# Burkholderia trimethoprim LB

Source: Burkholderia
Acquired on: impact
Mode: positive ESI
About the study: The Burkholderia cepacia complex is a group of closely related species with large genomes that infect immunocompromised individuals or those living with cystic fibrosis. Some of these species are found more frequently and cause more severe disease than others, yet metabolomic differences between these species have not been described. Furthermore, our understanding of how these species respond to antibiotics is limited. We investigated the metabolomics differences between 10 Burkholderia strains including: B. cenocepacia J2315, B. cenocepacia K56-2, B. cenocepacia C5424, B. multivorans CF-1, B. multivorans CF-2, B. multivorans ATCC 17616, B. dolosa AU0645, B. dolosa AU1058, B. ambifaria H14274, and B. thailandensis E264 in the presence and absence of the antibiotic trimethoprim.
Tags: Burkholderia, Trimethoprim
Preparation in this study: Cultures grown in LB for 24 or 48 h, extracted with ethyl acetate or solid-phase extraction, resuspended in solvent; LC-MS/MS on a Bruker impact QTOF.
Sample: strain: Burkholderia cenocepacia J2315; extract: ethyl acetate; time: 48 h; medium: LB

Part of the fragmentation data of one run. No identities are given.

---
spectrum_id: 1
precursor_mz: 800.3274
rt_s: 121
peakList:
- [541.214, 7]
- [540.714, 16]
- [540.212, 24]
- [410.658, 4]
- [410.155, 12]
- [363.086, 4]
- [345.077, 7]
- [283.107, 6]
- [281.101, 7]
- [280.098, 100]

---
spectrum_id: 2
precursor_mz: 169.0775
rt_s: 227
peakList:
- [169.077, 100]
- [115.055, 20]

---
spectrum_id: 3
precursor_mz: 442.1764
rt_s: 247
peakList:
- [268.115, 11]
- [267.112, 78]
- [245.131, 4]
- [233.129, 5]
- [199.131, 4]
- [199.058, 11]
- [198.055, 100]

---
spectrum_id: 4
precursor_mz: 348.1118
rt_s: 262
peakList:
- [348.111, 100]
- [217.045, 9]
- [196.096, 25]
- [139.086, 64]
- [96.055, 11]

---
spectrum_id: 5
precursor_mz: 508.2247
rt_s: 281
peakList:
- [267.112, 100]
- [264.104, 34]
- [245.130, 4]

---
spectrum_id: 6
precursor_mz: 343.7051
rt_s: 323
peakList:
- [229.156, 66]
- [214.132, 35]
- [197.106, 8]
- [186.137, 14]
- [169.109, 24]
- [157.111, 9]
- [155.084, 10]
- [127.088, 10]
- [112.088, 23]
- [70.065, 100]

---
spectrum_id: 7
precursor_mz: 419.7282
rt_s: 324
peakList:
- [365.220, 14]
- [337.225, 9]
- [245.131, 13]
- [231.118, 12]
- [230.115, 100]
- [217.135, 20]
- [213.089, 8]
- [183.151, 15]
- [155.083, 36]
- [70.065, 58]

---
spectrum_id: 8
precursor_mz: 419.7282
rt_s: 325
peakList:
- [365.220, 14]
- [245.130, 11]
- [231.119, 10]
- [230.115, 100]
- [217.135, 17]
- [213.089, 8]
- [183.151, 16]
- [155.083, 26]
- [133.062, 6]
- [70.065, 50]

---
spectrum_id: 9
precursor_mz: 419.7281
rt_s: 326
peakList:
- [365.220, 12]
- [337.225, 8]
- [245.130, 11]
- [231.118, 11]
- [230.116, 100]
- [217.136, 16]
- [213.089, 8]
- [183.151, 13]
- [155.083, 28]
- [70.065, 47]

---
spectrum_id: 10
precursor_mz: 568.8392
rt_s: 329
peakList:
- [568.837, 28]
- [468.246, 11]
- [339.204, 10]
- [231.118, 13]
- [230.115, 100]
- [226.121, 20]
- [213.088, 9]
- [133.062, 6]
- [129.103, 8]
- [70.065, 21]

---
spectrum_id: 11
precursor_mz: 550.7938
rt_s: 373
peakList:
- [337.224, 14]
- [245.130, 10]
- [235.146, 11]
- [230.115, 100]
- [229.156, 13]
- [217.135, 10]
- [183.150, 13]
- [155.083, 12]
- [136.077, 13]
- [70.065, 26]

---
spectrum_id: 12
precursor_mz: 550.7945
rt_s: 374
peakList:
- [550.794, 12]
- [337.225, 13]
- [263.141, 13]
- [235.146, 15]
- [230.116, 100]
- [229.157, 12]
- [183.151, 16]
- [155.084, 13]
- [136.077, 16]
- [70.065, 32]

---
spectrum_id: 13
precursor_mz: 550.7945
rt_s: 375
peakList:
- [550.790, 9]
- [337.225, 15]
- [263.141, 11]
- [235.146, 11]
- [231.118, 9]
- [230.115, 100]
- [183.151, 13]
- [155.083, 11]
- [136.077, 13]
- [70.065, 21]

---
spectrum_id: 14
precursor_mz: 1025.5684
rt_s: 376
peakList:
- [1025.565, 100]
- [828.429, 13]
- [827.429, 34]
- [781.456, 7]
- [584.327, 8]
- [583.323, 23]
- [455.266, 13]
- [355.163, 4]
- [342.183, 14]
- [245.115, 8]

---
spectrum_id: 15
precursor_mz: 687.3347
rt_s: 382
peakList:
- [687.331, 62]
- [534.221, 10]
- [440.252, 21]
- [288.121, 12]
- [230.159, 14]
- [229.157, 100]
- [217.084, 18]
- [212.105, 20]
- [167.084, 8]
- [70.065, 19]

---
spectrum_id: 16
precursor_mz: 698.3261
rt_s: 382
peakList:
- [698.323, 100]
- [288.118, 6]
- [230.160, 6]
- [229.157, 39]
- [217.084, 26]
- [212.105, 5]
- [189.088, 8]
- [185.094, 4]
- [70.064, 13]

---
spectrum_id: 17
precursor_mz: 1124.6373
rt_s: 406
peakList:
- [1124.633, 100]
- [927.499, 21]
- [926.497, 39]
- [782.461, 6]
- [781.459, 13]
- [584.327, 7]
- [583.324, 20]
- [455.267, 8]
- [344.184, 10]
- [342.184, 9]

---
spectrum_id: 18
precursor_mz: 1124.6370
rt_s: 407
peakList:
- [1124.634, 100]
- [928.502, 4]
- [927.502, 16]
- [926.497, 34]
- [782.464, 4]
- [781.464, 9]
- [583.326, 12]
- [455.268, 8]
- [344.185, 9]
- [342.183, 5]

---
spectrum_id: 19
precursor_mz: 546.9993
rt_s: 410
peakList:
- [276.000, 9]
- [275.007, 14]
- [274.004, 100]
- [231.994, 30]
- [230.987, 4]
- [227.009, 4]
- [184.999, 4]

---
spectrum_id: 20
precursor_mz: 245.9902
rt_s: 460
peakList:
- [245.989, 18]
- [243.994, 100]
- [230.967, 13]
- [229.972, 13]
- [228.970, 45]
- [226.182, 15]
- [215.944, 19]
- [214.949, 13]
- [213.947, 73]
- [196.998, 10]

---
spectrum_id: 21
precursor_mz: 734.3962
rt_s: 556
peakList:
- [734.396, 93]
- [214.120, 13]
- [197.093, 15]
- [153.067, 5]
- [145.098, 54]
- [140.054, 8]
- [139.051, 100]
- [128.072, 43]
- [82.065, 5]
- [70.028, 18]

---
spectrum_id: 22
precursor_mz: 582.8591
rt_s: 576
peakList:
- [582.857, 71]
- [405.241, 8]
- [404.741, 28]
- [404.239, 50]
- [396.237, 13]
- [395.735, 52]
- [395.234, 100]
- [376.259, 5]

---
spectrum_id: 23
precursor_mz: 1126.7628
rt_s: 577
peakList:
- [752.513, 9]
- [751.509, 24]
- [394.271, 3]
- [377.263, 21]
- [376.260, 100]

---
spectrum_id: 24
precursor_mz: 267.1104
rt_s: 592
peakList:
- [224.239, 100]
- [109.101, 6]
- [95.085, 13]
- [83.085, 4]
- [81.069, 8]

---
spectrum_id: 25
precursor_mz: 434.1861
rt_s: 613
peakList:
- [434.184, 15]
- [415.211, 12]
- [367.150, 28]
- [300.113, 30]
- [185.014, 12]
- [166.039, 19]
- [144.027, 16]
- [135.081, 22]
- [120.089, 13]
- [119.086, 100]

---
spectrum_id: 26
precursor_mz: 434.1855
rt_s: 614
peakList:
- [434.185, 15]
- [415.211, 10]
- [367.651, 14]
- [367.149, 29]
- [300.113, 21]
- [185.013, 14]
- [166.040, 16]
- [144.026, 11]
- [135.082, 25]
- [119.086, 100]

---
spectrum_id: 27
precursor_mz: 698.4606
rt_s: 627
peakList:
- [416.216, 12]
- [415.212, 39]
- [284.259, 16]
- [281.140, 10]
- [238.254, 13]
- [135.081, 24]
- [129.056, 4]
- [120.089, 8]
- [119.086, 100]
- [107.085, 4]

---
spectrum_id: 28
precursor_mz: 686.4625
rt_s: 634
peakList:
- [416.215, 13]
- [415.213, 45]
- [281.140, 10]
- [272.260, 12]
- [227.258, 4]
- [226.255, 18]
- [135.081, 28]
- [129.055, 5]
- [120.090, 10]
- [119.086, 100]

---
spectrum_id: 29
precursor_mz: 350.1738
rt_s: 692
peakList:
- [350.174, 39]
- [256.154, 5]
- [138.050, 23]
- [136.053, 100]
- [124.112, 43]
- [123.117, 7]
- [81.069, 5]

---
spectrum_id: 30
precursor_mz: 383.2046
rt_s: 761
peakList:
- [383.205, 100]
- [365.353, 7]
- [70.064, 5]

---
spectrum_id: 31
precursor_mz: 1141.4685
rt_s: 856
peakList:
- [1141.466, 100]

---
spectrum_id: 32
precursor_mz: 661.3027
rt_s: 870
peakList:
- [661.302, 100]
- [606.244, 4]
- [605.239, 12]
- [456.139, 5]
- [455.136, 21]

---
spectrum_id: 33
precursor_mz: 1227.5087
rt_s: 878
peakList:
- [1227.504, 100]

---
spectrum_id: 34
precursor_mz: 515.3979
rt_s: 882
peakList:
- [515.397, 39]
- [387.244, 25]
- [350.760, 40]
- [350.259, 100]
- [313.207, 15]
- [295.197, 24]
- [231.144, 52]
- [223.051, 29]
- [131.002, 19]
- [112.029, 32]

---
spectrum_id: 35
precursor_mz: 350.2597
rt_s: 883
peakList:
- [350.258, 100]
- [331.219, 10]
- [313.274, 10]
- [313.207, 19]
- [295.195, 32]
- [239.238, 10]
- [231.146, 11]
- [149.013, 9]
- [131.002, 41]
- [112.029, 17]

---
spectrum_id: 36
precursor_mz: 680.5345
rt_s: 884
peakList:
- [516.398, 4]
- [515.898, 12]
- [515.396, 17]
- [354.270, 15]
- [353.267, 100]
- [351.262, 4]
- [350.760, 17]
- [350.259, 38]
- [231.144, 7]

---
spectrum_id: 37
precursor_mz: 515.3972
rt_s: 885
peakList:
- [515.396, 35]
- [387.243, 21]
- [350.761, 43]
- [350.259, 100]
- [313.206, 13]
- [295.196, 19]
- [231.145, 42]
- [223.051, 22]
- [131.003, 12]
- [112.029, 31]

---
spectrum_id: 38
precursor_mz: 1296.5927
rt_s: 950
peakList:
- [1296.589, 48]
- [1294.091, 9]
- [1293.584, 11]
- [1293.083, 10]
- [978.435, 10]
- [977.936, 15]
- [977.433, 14]
- [661.294, 9]
- [660.291, 36]
- [659.287, 100]

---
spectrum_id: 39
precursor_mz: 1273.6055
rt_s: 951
peakList:
- [1273.604, 44]
- [639.312, 7]
- [638.309, 34]
- [637.306, 100]
- [582.246, 4]
- [581.243, 14]

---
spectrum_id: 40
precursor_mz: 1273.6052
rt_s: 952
peakList:
- [1273.603, 49]
- [639.312, 6]
- [638.309, 34]
- [637.306, 100]
- [582.247, 4]
- [581.243, 15]

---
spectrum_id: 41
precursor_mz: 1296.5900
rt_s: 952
peakList:
- [1296.589, 41]
- [1293.588, 6]
- [1293.080, 5]
- [978.438, 11]
- [977.938, 19]
- [977.434, 17]
- [661.292, 8]
- [660.290, 37]
- [659.286, 100]
- [637.305, 7]

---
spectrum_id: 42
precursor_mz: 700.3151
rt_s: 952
peakList:
- [661.292, 7]
- [660.290, 38]
- [659.287, 100]
- [564.510, 4]
- [563.503, 31]
- [95.086, 5]

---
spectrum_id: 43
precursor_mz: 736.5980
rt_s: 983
peakList:
- [564.506, 6]
- [563.504, 15]
- [557.944, 6]
- [557.443, 9]
- [382.302, 20]
- [381.299, 100]
- [378.792, 9]
- [378.290, 16]

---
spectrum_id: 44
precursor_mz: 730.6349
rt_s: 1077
peakList:
- [591.539, 12]
- [589.521, 7]
- [563.505, 7]
- [394.302, 23]
- [393.300, 100]
- [95.086, 3]

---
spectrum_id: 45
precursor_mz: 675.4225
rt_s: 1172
peakList:
- [675.422, 100]
- [137.070, 3]

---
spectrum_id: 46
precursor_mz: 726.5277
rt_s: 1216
peakList:
- [726.529, 26]
- [681.471, 10]
- [135.081, 4]
- [129.057, 4]
- [120.090, 10]
- [119.086, 100]
- [111.046, 4]

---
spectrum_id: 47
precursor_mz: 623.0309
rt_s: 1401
peakList:
- [623.033, 100]
- [540.005, 91]
- [477.990, 69]
- [455.991, 43]
- [413.977, 38]
- [393.976, 43]
- [331.954, 41]

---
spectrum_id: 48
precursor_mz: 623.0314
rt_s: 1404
peakList:
- [623.031, 100]
- [540.005, 71]
- [477.992, 47]
- [475.992, 29]
- [455.989, 30]
- [393.971, 53]

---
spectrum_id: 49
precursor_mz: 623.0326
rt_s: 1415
peakList:
- [623.030, 100]
- [558.015, 36]
- [540.007, 91]
- [477.990, 48]
- [475.996, 40]
- [413.974, 32]
- [393.970, 62]
- [351.959, 28]
- [331.953, 27]

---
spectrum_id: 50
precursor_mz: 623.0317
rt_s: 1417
peakList:
- [623.032, 100]
- [558.014, 30]
- [540.002, 67]
- [477.991, 47]
- [475.994, 36]
- [393.972, 38]

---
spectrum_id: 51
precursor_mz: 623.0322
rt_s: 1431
peakList:
- [623.030, 100]
- [540.006, 94]
- [477.991, 42]
- [475.996, 47]
- [455.989, 38]
- [393.971, 45]
- [269.937, 24]

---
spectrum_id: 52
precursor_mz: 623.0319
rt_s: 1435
peakList:
- [623.029, 100]
- [558.018, 35]
- [540.007, 72]
- [477.989, 33]
- [475.995, 28]
- [393.974, 38]
- [331.955, 24]

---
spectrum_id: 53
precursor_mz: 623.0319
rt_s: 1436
peakList:
- [623.030, 100]
- [540.005, 70]
- [477.990, 28]
- [455.986, 20]
- [413.974, 22]
- [393.970, 23]
